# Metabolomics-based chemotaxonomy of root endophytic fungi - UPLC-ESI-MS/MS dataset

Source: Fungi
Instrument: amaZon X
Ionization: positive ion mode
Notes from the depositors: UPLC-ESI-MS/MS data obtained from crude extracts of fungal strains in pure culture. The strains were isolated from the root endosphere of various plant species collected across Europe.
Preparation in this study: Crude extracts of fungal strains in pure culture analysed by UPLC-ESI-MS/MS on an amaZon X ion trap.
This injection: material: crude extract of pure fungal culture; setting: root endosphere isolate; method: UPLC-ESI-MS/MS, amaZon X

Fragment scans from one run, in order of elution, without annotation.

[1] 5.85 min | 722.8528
{"mass": [380.3280,381.3710,398.3154,399.3047,535.4929,560.3618,561.3384,561.4742,562.3078], "ab": [59,37,455,192,30,999,298,28,56]}

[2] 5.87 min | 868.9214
{"mass": [380.3063,381.2801,398.3156,399.3490,560.3079,561.3685,706.4221,707.4083,708.4207,722.4042,723.3859,724.4600], "ab": [61,27,667,121,49,26,999,448,85,886,448,96]}

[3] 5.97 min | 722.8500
{"mass": [380.3143,381.2529,398.3373,399.3142,560.3234,561.3517,562.3613], "ab": [109,23,482,160,999,297,32]}

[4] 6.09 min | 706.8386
{"mass": [380.3495,398.2956,399.3282,400.3624,560.3325,561.3091,562.3632], "ab": [40,379,158,22,999,402,52]}

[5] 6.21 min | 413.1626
{"mass": [131.0554,143.0840,154.0210,155.0767,165.1260,169.1138,180.9920,181.1201,195.0671,204.1732,209.1719,251.2243,252.0734,271.3030,368.3006,370.3612,382.1740,394.1950,394.4235,395.2108,396.2508,397.0724], "ab": [70,54,50,52,52,64,105,59,65,87,61,54,56,51,51,54,113,290,124,108,999,58]}

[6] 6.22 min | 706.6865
{"mass": [380.2558,381.3397,398.3090,399.2992,427.3938,558.3885,559.3582,560.3094,561.2994,562.3403,660.9913,687.2407,687.9994,688.2995,704.3506], "ab": [89,25,364,84,22,33,40,999,393,84,23,27,21,41,145]}

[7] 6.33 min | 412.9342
{"mass": [126.1255,145.0711,154.1702,159.0328,161.0788,169.0952,173.0956,206.1911,209.1022,212.0680,220.1702,234.2689,267.1141,340.1404,342.1468,383.0514,384.2242,394.2076,394.3671,396.2473,397.2548,398.1981], "ab": [94,86,60,65,73,94,228,66,100,103,67,97,613,107,63,61,59,131,85,999,818,218]}

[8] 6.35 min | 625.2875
{"mass": [351.0411,461.1457,462.1805,463.1879,487.1697,488.1243,489.1139,563.2598,578.1769,589.2568,590.2537,606.2324,607.3137,608.2916], "ab": [22,21,34,27,28,298,78,20,28,112,36,64,999,366]}

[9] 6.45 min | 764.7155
{"mass": [366.2634,367.2632,380.2947,398.3192,399.3202,542.3394,543.3771,602.3555,603.3169,604.3398,704.3871,705.3750,706.3723], "ab": [29,21,86,234,68,45,28,999,395,80,595,259,48]}

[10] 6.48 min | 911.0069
{"mass": [380.2932,381.2638,398.3347,399.3507,602.3219,603.3066,688.3823,689.4183,748.4260,749.3991,749.6212,750.4186,764.4235,765.4425,766.3893,766.6111,850.4570,850.8863,851.4379,852.4421], "ab": [65,24,343,118,42,38,46,39,999,432,32,130,887,379,90,36,534,25,275,62]}

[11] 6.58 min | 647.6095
{"mass": [500.3203,528.3289,534.2510,541.3695,557.2945,558.2855,575.2686,576.2757,583.3063,585.2461,586.2597,601.2935,602.3831,603.2867,604.3018,605.2072,611.3566,612.2712,619.3463,629.3004,630.2721,631.2010], "ab": [93,46,45,48,281,86,70,60,58,167,87,164,64,999,419,50,103,50,188,941,294,58]}

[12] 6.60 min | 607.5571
{"mass": [322.0951,393.2196,476.2161,477.2047,545.2214,563.3127,579.3296,588.1332,589.2892,590.2866,591.2651], "ab": [58,24,106,49,25,22,32,31,999,334,56]}

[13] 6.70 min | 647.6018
{"mass": [405.1466,484.1649,500.3288,506.3040,557.3370,558.3257,575.3165,576.2967,585.3038,586.3179,601.3000,602.2919,603.2620,604.2378,605.1684,611.2694,612.3276,619.2972,620.2507,629.2689,630.2442,631.2635], "ab": [28,32,71,46,218,84,73,45,155,52,149,51,999,311,75,76,28,140,55,725,217,86]}

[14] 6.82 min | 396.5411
{"mass": [128.0735,141.1066,145.0606,147.0508,152.1373,155.0316,157.1531,159.0316,161.0954,164.1715,166.1115,173.1004,178.0795,192.0898,253.0282,269.2164,310.7822,327.1941,366.3598,380.3214,381.2249,382.2232], "ab": [205,352,406,281,351,157,514,263,304,519,649,160,263,169,187,160,165,380,179,359,999,271]}

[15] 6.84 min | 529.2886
{"mass": [274.0788,431.0607,441.1878,442.1812,443.3380,449.1591,459.1523,466.0715,468.1440,468.9790,476.5541,487.1899,493.1594,494.2136,497.0801,507.9908,509.2429,510.2129,511.1565,511.3742,512.1633,513.2068], "ab": [39,56,999,262,42,37,55,72,91,64,39,60,67,37,41,53,60,197,185,69,126,100]}

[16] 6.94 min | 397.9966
{"mass": [126.0948,129.0863,131.0527,142.0349,147.0531,147.8341,153.0521,157.0213,159.0948,197.1090,204.2408,205.1782,223.8652,252.9596,254.0969,302.0220,327.2681,339.1469,381.2451,382.2494,383.3138,396.2025], "ab": [544,251,260,278,252,227,173,718,335,464,276,234,213,190,435,565,425,232,307,312,999,513]}

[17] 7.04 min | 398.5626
{"mass": [126.0951,131.0537,142.0692,143.0312,147.0609,155.0174,157.0964,159.1865,168.1188,173.0748,183.0329,211.1463,225.1120,253.0645,271.1436,327.2338,368.1609,380.3186,381.1686,382.2426,383.3480,396.3095], "ab": [249,225,216,125,180,165,456,396,153,267,174,162,212,248,197,720,150,275,269,492,390,999]}

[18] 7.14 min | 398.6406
{"mass": [126.1471,129.0154,131.0581,133.0891,157.0568,159.0965,161.1114,173.1785,187.1708,195.1259,197.0823,211.2049,253.2411,271.0121,327.2714,328.2343,336.9766,368.1201,380.2761,382.2223,383.2572,396.3346], "ab": [206,155,151,210,622,196,179,151,156,174,415,312,772,181,999,180,202,371,175,491,431,332]}

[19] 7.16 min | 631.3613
{"mass": [377.2034,405.2347,415.2990,490.2613,491.1801,492.9990,500.2952,501.2775,532.2948,533.2496,584.9818,585.3290,586.2557,587.1244,588.4399,596.1119,603.3177,604.3416,605.2004,612.0804,613.2571,614.2687], "ab": [73,46,64,293,69,83,265,58,65,46,51,446,138,57,44,63,999,218,48,85,930,229]}

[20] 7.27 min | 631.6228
{"mass": [433.2390,461.1146,466.0410,467.0848,473.2809,479.1581,490.3269,491.2790,493.0398,494.1112,495.0691,500.2849,585.3005,586.2728,587.1958,603.3184,604.2942,605.2596,612.0548,613.2908,614.2004,615.1592], "ab": [92,64,67,57,58,83,280,76,813,253,112,251,409,142,92,999,227,80,72,579,214,77]}

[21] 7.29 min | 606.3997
{"mass": [269.1666,341.1016,347.1007,407.1833,435.0627,437.1250,453.1381,497.0656,528.1650,544.0905,549.0529,550.0675,561.4130,562.1467,571.7678,572.1704,579.2350,580.3079,587.1425,588.1312,589.2433,590.2546], "ab": [111,94,108,93,122,99,198,89,97,192,528,145,142,420,89,99,233,95,304,195,999,94]}

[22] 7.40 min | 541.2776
{"mass": [315.1166,330.1422,391.1607,396.2844,399.1600,425.1684,441.2072,460.0400,479.1501,489.1546,491.1508,495.3425,496.3962,497.3420,505.1683,507.2077,509.3045,521.1034,522.0903,523.2030,524.2201,525.2611], "ab": [60,28,27,45,72,36,71,27,36,29,36,336,124,26,30,50,32,28,67,999,272,41]}

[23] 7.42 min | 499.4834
{"mass": [165.0701,211.0383,285.1225,286.1214,325.0905,409.1783,411.1185,419.1043,427.0975,436.1530,437.1384,438.1132,439.2015,453.2172,455.1355,463.1113,465.1484,467.1840,480.0867,481.1239,482.1690,483.1957], "ab": [40,38,999,207,62,43,66,54,43,38,666,161,79,36,106,106,151,80,53,671,224,324]}

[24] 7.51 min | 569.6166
{"mass": [353.1696,354.1713,509.2824,510.2565,511.2271], "ab": [150,37,999,328,53]}

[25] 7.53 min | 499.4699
{"mass": [165.0545,177.0475,285.1041,286.1155,287.0792,297.1569,313.0961,411.1703,419.1416,437.1282,438.1600,439.2182,445.1884,455.1530,463.1439,464.1017,481.1077,482.1255,483.1405], "ab": [24,25,999,220,32,32,34,25,32,586,163,35,40,61,57,40,318,104,65]}

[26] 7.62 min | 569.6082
{"mass": [353.1511,354.1775,509.2599,510.2333,511.3151], "ab": [141,40,999,279,55]}

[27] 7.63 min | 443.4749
{"mass": [153.1430,164.1908,218.1741,219.1043,233.2471,261.1421,262.1745,386.2008,407.2270,415.3335,425.1472,426.2782,427.2665], "ab": [69,33,107,23,39,999,177,31,43,44,64,46,35]}

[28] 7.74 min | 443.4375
{"mass": [153.0762,211.1120,218.1630,229.0470,261.1440,262.2532,269.0710,281.1047,323.1651,337.2130,349.2331,350.1691,367.2249,368.2284,389.2480,407.2607,408.2228,409.2336,424.2472,425.2676,426.2774,427.2273], "ab": [76,63,67,74,742,91,58,62,51,96,277,78,497,127,178,999,210,148,235,643,251,237]}

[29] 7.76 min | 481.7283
{"mass": [177.0926,190.9986,285.1125,325.1086,341.1115,343.0755,377.1673,395.1576,396.1754,419.1071,420.1819,421.1852,422.1039,435.1310,437.1557,438.0839,439.1365,445.1594,446.2298,463.1414,464.1386,465.2124], "ab": [108,87,134,225,62,66,62,319,60,216,87,574,66,154,340,70,186,129,59,999,394,492]}

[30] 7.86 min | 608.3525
{"mass": [289.9588,393.1367,419.1693,437.1532,438.1407,463.1452,481.1219,502.1787,520.1827,521.2151,546.1359,564.0970,565.1534,566.1909,573.1146,585.2898,586.8204,589.0139,589.2122,590.1207,591.1737,591.5948], "ab": [118,94,81,259,73,86,134,59,999,197,127,288,102,78,63,52,54,88,107,66,84,58]}

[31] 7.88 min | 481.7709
{"mass": [165.0052,179.0063,285.0859,297.0647,325.0875,395.1595,401.0568,419.1946,420.1765,421.1646,433.1440,435.1501,437.1576,438.1854,439.1726,445.1188,447.0625,451.2202,462.2755,463.1345,464.1720,465.1472], "ab": [86,93,150,91,346,430,102,243,104,577,104,126,457,106,218,163,84,123,128,999,234,861]}

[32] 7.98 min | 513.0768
{"mass": [191.0481,267.0815,268.0746,285.1462,286.1989,315.1280,437.1372,438.1948,463.1547,464.1275,467.1405,468.1118,469.1786,479.1352,481.1064,482.1424,493.1054,494.1537,494.3750,495.1377,496.1159,511.1588], "ab": [40,974,157,331,50,44,253,44,660,200,105,70,48,158,515,169,142,67,44,999,286,69]}

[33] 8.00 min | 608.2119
{"mass": [301.1351,394.1425,419.1279,424.3317,436.2343,437.1109,463.1847,464.0862,481.0965,520.2496,546.1844,547.1250,562.1738,563.1578,564.1658,565.1924,571.2885,588.3062,589.2327,590.2699,591.1274,592.2171], "ab": [182,182,295,143,159,465,219,162,174,275,230,180,161,301,190,213,209,197,999,632,429,217]}

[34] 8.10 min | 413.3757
{"mass": [159.0434,160.0940,161.0561,231.1501,232.1439,342.1438], "ab": [39,132,21,999,139,22]}

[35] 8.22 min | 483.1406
{"mass": [191.0683,245.1187,285.1502,286.1488,297.1491,325.0642,353.1442,354.0790,367.1541,377.1439,395.1801,396.1807,421.1609,422.1517,423.0884,437.2064,439.1498,440.2076,463.1558,464.1836,465.1298,466.1167], "ab": [50,24,238,72,28,22,46,23,32,101,999,237,723,275,23,39,179,48,100,34,959,257]}

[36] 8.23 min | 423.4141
{"mass": [193.1245,209.0582,237.0479,271.0743,277.1207,279.1786,285.1846,295.1501,296.1727,351.1077,361.1101,363.2986,365.1700,369.1198,379.1911,394.1467,395.2121,403.2521,404.2686,405.2055,406.2293,407.1290], "ab": [199,188,228,259,577,241,443,811,187,999,298,221,192,813,188,185,237,928,715,919,362,226]}

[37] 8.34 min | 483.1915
{"mass": [165.0200,190.8878,269.0568,285.1556,286.1655,333.2412,353.2303,377.2189,395.1981,396.1670,405.1070,421.1572,422.1538,437.1372,438.1546,439.1722,440.1777,441.2159,463.1441,464.1650,465.1469,466.0848], "ab": [45,40,55,299,56,138,94,37,985,247,51,861,348,185,104,137,45,43,85,117,999,242]}

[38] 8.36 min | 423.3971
{"mass": [153.0088,189.0118,195.1061,265.1402,270.1151,271.1173,281.1030,283.0781,299.0636,321.1636,324.3937,339.1210,353.2134,363.1811,369.1627,376.1796,377.1128,377.2796,378.2809,387.2388,404.2031,405.2447], "ab": [181,71,76,79,125,143,138,204,74,157,202,252,74,137,95,81,140,73,97,222,283,999]}

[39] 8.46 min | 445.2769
{"mass": [163.0954,169.0840,203.1605,237.0938,259.2267,260.2445,317.1564,319.0875,385.2285,409.2458,425.1862,427.2518,428.2233], "ab": [22,20,27,21,182,37,27,21,55,53,30,999,283]}

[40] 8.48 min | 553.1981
{"mass": [191.0103,297.1036,311.1777,421.2083,422.2415,423.1844,447.2104,465.1814,466.1609,467.1692,509.1446,510.0868,534.1949,535.0348], "ab": [20,29,81,135,48,21,21,999,261,28,460,91,23,27]}

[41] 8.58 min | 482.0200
{"mass": [165.0498,191.0611,285.0943,353.2878,369.1431,373.1584,377.2219,383.1661,395.1724,401.1948,419.1658,421.1528,422.1628,423.2198,437.1445,439.1093,445.1643,449.1229,451.1635,463.1432,464.1396,465.1239], "ab": [26,30,56,39,65,24,30,33,184,52,38,295,50,24,70,34,37,65,38,999,352,336]}

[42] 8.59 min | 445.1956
{"mass": [179.0207,197.0060,211.0591,259.2151,261.1366,291.0767,317.1874,333.1657,360.1747,361.1507,368.1671,379.2043,386.2076,393.1925,407.2163,409.2838,411.1470,425.2345,426.2273,427.2600,428.3058,429.3246], "ab": [175,113,270,89,157,89,94,98,90,121,131,107,639,224,221,160,99,999,364,973,617,97]}

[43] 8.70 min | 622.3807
{"mass": [351.2330,393.1504,394.1802,409.2195,419.1815,420.1686,421.1684,437.1116,438.1205,446.1621,451.1304,463.1264,464.0622,469.1373,481.0733,482.1348,495.1449,495.8803,496.1370,534.2382,535.2301,578.1210], "ab": [136,669,174,135,612,141,104,761,110,134,478,664,220,162,999,203,814,100,179,734,350,450]}

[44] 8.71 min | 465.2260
{"mass": [163.0814,165.0645,173.0698,191.0504,237.1012,245.0580,283.1356,285.0844,295.0823,391.2273,393.2006,401.1442,419.1611,421.1710,429.1691,437.1550,438.1623,445.2030,446.2305,447.1260,448.1639,449.2475], "ab": [52,55,42,265,46,46,81,86,43,46,44,77,147,64,82,115,39,73,58,999,249,43]}

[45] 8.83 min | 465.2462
{"mass": [163.0072,175.0586,177.0811,191.0374,203.0247,225.0334,229.1046,239.0189,285.0908,323.1003,379.1400,401.1236,419.1252,421.1500,422.2451,429.1180,437.1462,445.2344,446.1887,447.1228,448.1075,449.1600], "ab": [51,49,46,324,48,45,65,45,103,70,48,43,242,187,56,145,141,173,62,999,319,98]}

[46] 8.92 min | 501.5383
{"mass": [208.0271,209.0858,211.0582,226.0139,373.0807,401.1560,412.1466,425.2042,438.1772,443.2485,457.2220,459.2399,465.2139,466.2581,467.3016,468.1965,469.1395,471.1630,482.2711,483.2040,484.2351,485.2262], "ab": [135,26,22,85,23,35,28,23,29,32,28,54,233,82,30,21,27,31,178,999,323,76]}

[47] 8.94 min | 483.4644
{"mass": [165.0040,285.1693,341.1276,369.1274,383.1742,395.1020,396.2801,401.0935,409.1407,421.2500,422.2127,423.2440,433.1851,439.1893,446.3166,451.1420,457.1778,464.1693,465.1415,465.2897,466.1844,467.2651], "ab": [93,181,125,143,224,262,114,126,274,365,121,773,143,104,119,168,119,277,999,127,422,456]}

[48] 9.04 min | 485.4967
{"mass": [159.0817,182.9991,196.9822,211.0573,213.0567,267.0859,293.0800,371.1076,385.1374,386.1721,387.1548,397.2039,403.2030,411.1925,429.1950,430.2179,435.2382,436.2017,441.1693,453.2170,467.2503,468.2234], "ab": [46,40,190,122,43,177,100,66,856,215,42,43,72,64,999,226,102,54,48,64,835,272]}

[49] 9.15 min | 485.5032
{"mass": [164.9936,178.9752,197.0052,211.0773,267.0854,333.0845,371.0567,385.1709,386.1823,397.2000,403.2229,411.2324,429.2045,430.1890,435.1668,436.1721,441.1930,453.2540,466.2223,467.2078,468.2117,469.1855], "ab": [30,29,60,48,87,41,45,367,62,30,41,42,289,55,86,37,32,33,33,999,330,33]}

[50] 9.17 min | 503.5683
{"mass": [197.0396,265.1258,267.0236,435.1930,436.2979,461.1443,467.2249,468.2349,469.2045,485.2231,486.1916], "ab": [24,24,41,50,21,26,999,399,58,682,185]}

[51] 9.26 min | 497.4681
{"mass": [223.9633,285.1412,286.0969,403.1690,404.1300,411.1869,421.1780,422.1702,423.1537,435.2058,453.1854,454.1984,465.1054,466.0876,479.1310,480.1086], "ab": [25,157,20,95,21,21,928,359,62,62,999,274,193,44,47,45]}

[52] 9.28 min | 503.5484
{"mass": [427.1855,461.1762,467.2351,468.2175,469.3284,484.2715,485.2113,486.2308], "ab": [27,46,780,293,32,66,999,323]}

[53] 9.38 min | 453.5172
{"mass": [145.1203,175.1066,176.1223,301.0721,313.2032,403.1312,409.1252,411.2104,420.2105,421.1402,422.1773,435.1928,436.2456,437.1392], "ab": [24,999,142,40,22,27,23,22,22,227,67,120,36,22]}

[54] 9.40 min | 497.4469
{"mass": [285.1266,286.1009,403.1915,411.2703,421.1603,422.1628,423.1562,435.2066,436.1900,447.1198,451.2327,452.2178,453.1770,454.1776,464.1370,465.0978,466.1414,479.1106,480.1819,481.2260], "ab": [133,25,34,22,917,236,31,38,26,26,29,27,999,274,46,211,67,67,28,37]}

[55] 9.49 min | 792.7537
{"mass": [728.3083,728.5507,729.2252,730.2625], "ab": [999,100,499,107]}

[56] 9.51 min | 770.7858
{"mass": [244.1310,248.0670,262.0940,265.9968,280.0670,348.0752,362.1643,366.0636,427.1305,463.1983,509.1428,527.1532,528.1667,623.2170,624.2519,678.2723,679.2933,706.2814,707.3227,708.3023,742.3096,743.3723], "ab": [183,57,385,76,65,129,110,89,124,100,177,999,197,113,70,244,53,231,126,282,92,51]}

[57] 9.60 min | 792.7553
{"mass": [728.3510,729.2753,730.2911], "ab": [999,446,109]}

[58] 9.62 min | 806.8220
{"mass": [742.3256,743.2830,744.2955], "ab": [999,471,116]}

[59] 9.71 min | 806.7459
{"mass": [729.2639,742.3089,743.2835,744.3104,761.3058,762.2156], "ab": [31,999,480,106,30,30]}

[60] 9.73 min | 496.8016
{"mass": [191.0089,236.1318,285.0689,361.1257,403.1109,421.1501,422.1629,453.1793,454.1937,465.1634,466.1017,477.2881,478.3135,479.3224,480.2773], "ab": [26,84,101,25,42,703,258,619,143,87,29,47,999,288,68]}
